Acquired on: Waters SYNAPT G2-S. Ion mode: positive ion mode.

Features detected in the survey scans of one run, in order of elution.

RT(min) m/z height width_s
6.37 762.2282 7.0e2 20
6.37 322.2124 6.1e2 65
6.37 153.0414 6.1e2 15
6.37 399.2484 5.7e2 105
6.37 710.1972 5.3e2 37
6.37 192.1402 4.8e2 48
6.37 135.0660 4.7e2 15
6.37 556.4424 4.6e2 25
6.37 459.4758 4.1e2 44
6.37 184.1683 3.6e2 44
6.37 292.1914 3.5e2 48
6.45 224.1274 8.8e2 80
6.45 189.0070 8.4e2 17
6.45 346.9962 8.2e2 24
6.45 212.2379 7.2e2 130
6.45 412.2810 6.7e2 15
6.45 783.5718 6.3e2 20
6.45 430.2913 5.5e2 48
6.45 116.0711 4.8e2 77
6.45 427.3879 4.4e2 20
6.45 280.0968 4.0e2 88
6.45 305.1859 3.8e2 85
6.45 705.1368 3.8e2 37
6.45 289.1399 2.9e2 25
6.45 324.1987 2.5e2 33
6.51 119.0702 1.0e3 20
6.51 204.0330 9.9e2 12
6.51 679.4030 6.3e2 24
6.51 111.0919 6.2e2 32
6.51 129.1029 5.3e2 33
6.51 324.3250 5.2e2 118
6.51 119.0902 4.6e2 32
6.51 614.1811 3.6e2 53
6.51 343.9905 3.5e2 60
6.51 652.4096 2.6e2 52
6.59 721.4931 1.0e3 20
6.59 393.2385 9.2e2 20
6.59 763.2180 9.0e2 97
6.59 192.1376 5.6e2 28
6.59 143.0019 4.7e2 17
6.59 760.5807 4.6e2 37
6.59 307.1179 4.4e2 28
6.59 808.7333 4.0e2 44
6.59 838.2310 3.9e2 33
6.59 808.5796 3.9e2 48
6.59 512.4158 3.2e2 33
6.59 476.3079 2.8e2 60
6.59 105.0335 2.5e2 25
6.64 683.2852 8.2e2 21
6.64 422.1324 6.4e2 25
6.64 342.0186 5.6e2 82
6.64 415.2535 4.9e2 48
6.64 823.7515 3.0e2 37
6.64 794.7200 2.9e2 37
6.72 140.1078 1.0e3 20
6.72 622.3343 1.0e3 12
6.72 496.3346 9.9e2 53
6.72 597.3311 9.7e2 12
6.72 334.3336 7.9e2 20
6.72 281.0077 6.8e2 17
6.72 142.0656 5.1e2 20
6.72 306.3033 3.9e2 37
6.72 117.0571 3.3e2 17
6.72 417.0341 2.7e2 40
6.78 332.2061 1.0e3 17
6.78 340.1875 9.1e2 28
6.78 282.0497 8.3e2 41
6.78 132.0809 7.3e2 17
6.78 142.0868 7.0e2 17
6.78 121.0403 4.8e2 129
6.78 177.1123 4.2e2 48
6.78 326.3731 3.6e2 28
6.84 252.1696 1.0e3 20
6.84 612.1850 8.4e2 20
6.84 204.1127 7.6e2 24
6.84 294.2056 5.9e2 113
6.84 224.1309 5.9e2 32
6.84 184.0737 5.5e2 40
6.84 325.2128 4.5e2 40
6.84 416.0346 4.3e2 90
6.84 333.0676 3.9e2 20
6.84 283.0484 3.6e2 45
6.84 810.7492 3.4e2 32
6.84 750.5589 3.3e2 45
6.84 503.1047 3.2e2 33
6.84 527.2449 3.1e2 64
6.84 615.3948 2.9e2 40
6.84 432.2736 2.9e2 48
6.92 252.0515 1.0e3 32
6.92 192.0394 8.3e2 13
6.92 126.0555 6.3e2 16
6.92 153.0218 5.9e2 13
6.92 114.8933 5.2e2 28
6.92 421.0979 5.2e2 25
6.92 822.7497 4.4e2 68
6.92 710.2026 4.2e2 76
6.92 824.7660 4.0e2 41
6.98 168.0654 4.8e2 20
6.98 328.0358 4.7e2 31
6.98 497.2355 3.7e2 84
